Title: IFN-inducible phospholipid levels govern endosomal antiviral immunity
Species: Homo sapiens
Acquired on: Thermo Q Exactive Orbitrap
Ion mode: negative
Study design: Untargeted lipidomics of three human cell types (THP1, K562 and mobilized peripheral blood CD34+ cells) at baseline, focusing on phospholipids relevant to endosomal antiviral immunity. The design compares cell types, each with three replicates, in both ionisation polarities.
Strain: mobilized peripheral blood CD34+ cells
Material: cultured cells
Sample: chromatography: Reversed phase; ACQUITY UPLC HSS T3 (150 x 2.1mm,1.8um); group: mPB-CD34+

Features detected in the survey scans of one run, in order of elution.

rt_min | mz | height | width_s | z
0.10 | 187.0622 | 3.9e3 | 4 | -
0.13 | 153.1029 | 3.5e4 | 8 | -
0.13 | 233.1553 | 1.8e4 | 8 | -
0.13 | 245.1918 | 4.7e3 | 4 | -
0.14 | 218.0939 | 5.7e3 | 12 | -
0.14 | 223.1092 | 4.1e3 | 3 | -
0.16 | 325.3126 | 4.6e3 | 48 | -
0.16 | 255.2227 | 4.3e3 | 6 | -
0.17 | 237.9752 | 4.2e3 | 7 | -
0.19 | 191.1078 | 8.1e3 | 14 | -
0.19 | 239.1408 | 4.5e3 | 33 | -
0.19 | 151.0620 | 4.3e3 | 4 | -
0.21 | 220.9140 | 4.6e3 | 23 | -
0.22 | 1281.0017 | 4.8e3 | 9 | -
0.22 | 210.9316 | 4.4e3 | 33 | -
0.24 | 271.1928 | 4.2e3 | 11 | -
0.24 | 237.1868 | 3.9e3 | 12 | -
0.25 | 172.0624 | 4.2e3 | 5 | -
0.27 | 153.1029 | 3.0e4 | 3 | -
0.27 | 161.0829 | 4.2e3 | 32 | -
0.28 | 266.1522 | 4.6e3 | 19 | -
0.28 | 258.9142 | 4.0e3 | 8 | -
0.30 | 160.9764 | 7.5e3 | 17 | -
0.30 | 188.0105 | 4.5e3 | 44 | -
0.30 | 251.1522 | 3.9e3 | 2 | -
0.31 | 207.0890 | 4.0e3 | 4 | -
0.31 | 264.1364 | 4.0e3 | 5 | -
0.32 | 211.0632 | 5.1e3 | 42 | -
0.32 | 1380.9944 | 4.4e3 | 3 | -
0.32 | 256.2009 | 3.9e3 | 13 | -
0.33 | 260.9641 | 3.8e3 | 2 | -
0.34 | 241.0730 | 5.4e3 | 4 | -
0.35 | 153.1029 | 3.4e4 | 5 | -
0.35 | 294.1473 | 3.9e3 | 5 | -
0.36 | 1365.9773 | 4.4e3 | 4 | -
0.36 | 298.2482 | 4.2e3 | 46 | -
0.37 | 204.9406 | 4.1e3 | 16 | -
0.37 | 176.8951 | 3.9e3 | 13 | -
0.38 | 214.9062 | 3.8e3 | 21 | -
0.39 | 271.1927 | 4.9e3 | 11 | -
0.39 | 255.2227 | 4.0e3 | 11 | -
0.39 | 315.1830 | 3.9e3 | 14 | -
0.39 | 165.0779 | 3.9e3 | 18 | -
0.40 | 295.2653 | 4.0e3 | 12 | -
0.40 | 182.8566 | 3.9e3 | 23 | -
0.41 | 154.9278 | 4.3e3 | 8 | -
0.41 | 237.1867 | 4.2e3 | 33 | -
0.41 | 236.9489 | 4.1e3 | 29 | -
0.42 | 356.9087 | 3.9e3 | 20 | -
0.46 | 191.1019 | 4.0e3 | 9 | -
0.46 | 202.1087 | 4.0e3 | 12 | -
0.46 | 225.1615 | 3.8e3 | 4 | -
0.47 | 242.1850 | 5.1e3 | 14 | -
0.47 | 331.0013 | 4.0e3 | 7 | -
0.48 | 282.2087 | 5.5e3 | 31 | -
0.48 | 255.2475 | 4.9e3 | 4 | -
0.48 | 1265.9838 | 4.6e3 | 25 | -
0.48 | 268.2375 | 4.6e3 | 12 | -
0.49 | 237.9751 | 4.5e3 | 8 | -
0.49 | 193.0870 | 4.1e3 | 10 | -
0.49 | 226.1454 | 3.9e3 | 23 | -
0.50 | 260.1415 | 4.6e3 | 35 | -
0.51 | 153.1028 | 3.4e4 | 6 | -
0.51 | 175.0875 | 4.5e3 | 27 | -
0.51 | 165.0860 | 4.4e3 | 25 | -
0.51 | 204.9406 | 4.2e3 | 4 | -
0.51 | 219.0892 | 4.1e3 | 16 | -
0.51 | 200.0938 | 4.1e3 | 20 | -
0.51 | 259.1209 | 4.0e3 | 15 | -
0.51 | 308.1630 | 4.7e3 | 29 | -
0.51 | 1281.0019 | 4.4e3 | 10 | -
0.51 | 212.1296 | 4.2e3 | 28 | -
0.52 | 277.1680 | 4.5e3 | 20 | -
0.52 | 268.1930 | 4.4e3 | 41 | -
0.53 | 160.9761 | 8.7e3 | 4 | -
0.53 | 218.0939 | 4.9e3 | 34 | -
0.53 | 151.0872 | 2.2e4 | 46 | -
0.53 | 204.9708 | 4.4e3 | 31 | -
0.53 | 239.0681 | 4.1e3 | 30 | -
0.53 | 256.2007 | 3.9e3 | 14 | -
0.53 | 228.1248 | 3.8e3 | 21 | -
0.54 | 255.2475 | 5.3e3 | 4 | -
0.54 | 241.0729 | 4.4e3 | 7 | -
0.55 | 463.0141 | 3.8e3 | 15 | -
0.56 | 295.2654 | 4.6e3 | 15 | -
0.56 | 284.1628 | 4.4e3 | 19 | -
0.57 | 296.1627 | 4.3e3 | 7 | -
0.58 | 378.9509 | 5.0e3 | 43 | -
0.58 | 256.1212 | 4.6e3 | 19 | -
0.58 | 195.1392 | 3.8e3 | 13 | -
0.59 | 206.9447 | 4.2e3 | 47 | -
0.59 | 474.9699 | 3.9e3 | 6 | -
0.60 | 1365.9767 | 5.6e3 | 4 | -
0.60 | 237.1363 | 4.0e3 | 10 | -
0.61 | 153.1028 | 3.1e4 | 5 | -
0.61 | 153.0916 | 4.8e3 | 30 | -
0.62 | 238.1569 | 4.4e3 | 8 | -
0.63 | 160.9764 | 7.6e3 | 10 | -
0.63 | 301.1679 | 4.2e3 | 9 | -
0.63 | 179.8601 | 4.1e3 | 15 | -
0.63 | 207.1254 | 3.9e3 | 14 | -
0.64 | 370.9242 | 4.7e3 | 17 | -
0.65 | 226.1202 | 5.5e3 | 30 | -
0.65 | 211.0980 | 4.3e3 | 20 | -
0.65 | 264.1365 | 4.1e3 | 19 | -
0.65 | 273.1366 | 4.1e3 | 11 | -
0.65 | 369.1605 | 4.0e3 | 9 | -
0.66 | 271.1927 | 4.4e3 | 7 | -
0.66 | 151.0702 | 4.0e3 | 19 | -
0.67 | 193.0870 | 4.1e3 | 2 | -
0.67 | 171.0272 | 3.9e3 | 42 | -
0.67 | 237.9752 | 5.3e3 | 6 | -
0.67 | 289.9470 | 3.9e3 | 2 | -
0.68 | 291.0086 | 4.1e3 | 5 | -
0.70 | 247.0142 | 4.1e3 | 13 | -
0.71 | 1265.9839 | 5.0e3 | 14 | -
0.71 | 243.1609 | 4.7e3 | 26 | -
0.72 | 180.0665 | 3.9e3 | 3 | -
0.73 | 255.2475 | 5.1e3 | 4 | -
0.73 | 229.1199 | 4.0e3 | 9 | -
0.73 | 270.9759 | 3.9e3 | 32 | -
0.73 | 233.1050 | 3.8e3 | 21 | -
0.74 | 241.0729 | 4.1e3 | 11 | -
0.75 | 153.1029 | 3.4e4 | 9 | -
0.75 | 164.0462 | 6.0e3 | 21 | -
0.75 | 239.1408 | 4.7e3 | 7 | -
0.75 | 250.1458 | 4.4e3 | 11 | -
0.77 | 291.0088 | 4.0e3 | 7 | -
0.77 | 260.8935 | 3.9e3 | 5 | -
0.78 | 160.9764 | 7.9e3 | 5 | -
0.78 | 198.9056 | 4.3e3 | 12 | -
0.78 | 158.0720 | 4.0e3 | 20 | -
0.79 | 239.0680 | 4.1e3 | 7 | -
0.79 | 167.1075 | 4.0e3 | 8 | -
0.79 | 221.0823 | 3.9e3 | 7 | -
0.82 | 242.1849 | 4.7e3 | 12 | -
0.82 | 271.1926 | 4.4e3 | 10 | -
0.83 | 161.0829 | 4.9e3 | 6 | -
0.83 | 205.0985 | 4.5e3 | 36 | -
0.83 | 289.1682 | 4.4e3 | 9 | -
0.83 | 1365.9756 | 4.2e3 | 7 | -
0.85 | 206.9806 | 4.6e3 | 9 | -
0.85 | 176.9600 | 4.2e3 | 10 | -
0.85 | 364.0278 | 8.4e3 | 5 | -
0.85 | 248.0809 | 5.2e3 | 33 | -
0.85 | 178.9657 | 4.8e3 | 50 | -
0.85 | 161.9350 | 4.0e3 | 9 | -
0.86 | 301.1679 | 4.7e3 | 6 | -
0.86 | 209.8501 | 4.0e3 | 4 | -
0.86 | 358.0201 | 3.9e3 | 4 | -
0.89 | 234.8728 | 1.2e4 | 7 | -
0.89 | 239.9133 | 8.3e3 | 5 | -
0.89 | 239.8722 | 7.9e3 | 5 | -
0.90 | 316.8915 | 2.7e4 | 5 | 1
0.90 | 587.0324 | 2.7e4 | 4 | -
0.90 | 333.0300 | 2.5e4 | 6 | 2
0.90 | 628.0590 | 2.4e4 | 4 | -
0.90 | 200.8591 | 2.4e4 | 5 | -
0.90 | 195.9059 | 2.1e4 | 5 | -
0.90 | 672.0616 | 1.8e4 | 6 | -
0.90 | 580.0494 | 1.6e4 | 4 | -
0.90 | 240.9093 | 1.3e4 | 5 | -
0.90 | 674.0597 | 1.3e4 | 4 | -
0.90 | 334.0277 | 1.2e4 | 6 | -
0.90 | 217.8543 | 1.2e4 | 4 | -
0.90 | 689.0490 | 9.3e3 | 4 | -
0.90 | 399.0478 | 9.0e3 | 5 | -
0.90 | 440.0126 | 8.8e3 | 5 | -
0.90 | 201.8592 | 6.2e3 | 5 | -
0.90 | 563.0710 | 5.6e3 | 4 | -
0.92 | 633.1299 | 3.5e4 | 5 | 1
0.92 | 165.0190 | 3.0e4 | 9 | -
0.92 | 302.5348 | 2.2e4 | 7 | -
0.92 | 231.1356 | 4.1e3 | 13 | -
0.92 | 188.0930 | 3.8e3 | 8 | -
0.93 | 343.0517 | 1.3e4 | 5 | -
0.93 | 216.9195 | 1.2e4 | 4 | -
0.95 | 225.9998 | 2.6e4 | 6 | -
0.95 | 482.1038 | 2.3e4 | 7 | -
0.98 | 386.0350 | 3.8e4 | 8 | -
0.98 | 322.0458 | 3.6e4 | 5 | -
0.98 | 231.0912 | 3.2e4 | 5 | -
0.98 | 182.9966 | 2.7e4 | 5 | -
0.98 | 175.0247 | 2.6e4 | 6 | -
0.98 | 196.0614 | 2.5e4 | 5 | -
0.98 | 359.0689 | 2.1e4 | 6 | -
1.00 | 217.1094 | 2.5e4 | 5 | -
1.00 | 170.0456 | 2.4e4 | 5 | -
1.00 | 169.0615 | 2.2e4 | 6 | -
1.00 | 203.0932 | 2.1e4 | 5 | -
1.00 | 233.0784 | 2.0e4 | 5 | -
1.00 | 212.8497 | 1.9e4 | 6 | -
1.26 | 280.9221 | 3.7e4 | 4 | -
1.26 | 153.1029 | 3.3e4 | 26 | -
1.26 | 270.9014 | 3.2e4 | 6 | -
1.26 | 304.9410 | 2.9e4 | 4 | -
1.26 | 358.9129 | 2.9e4 | 4 | -
1.26 | 232.9451 | 2.7e4 | 7 | -
1.26 | 318.8780 | 2.5e4 | 6 | -
1.28 | 426.0241 | 2.7e4 | 8 | -
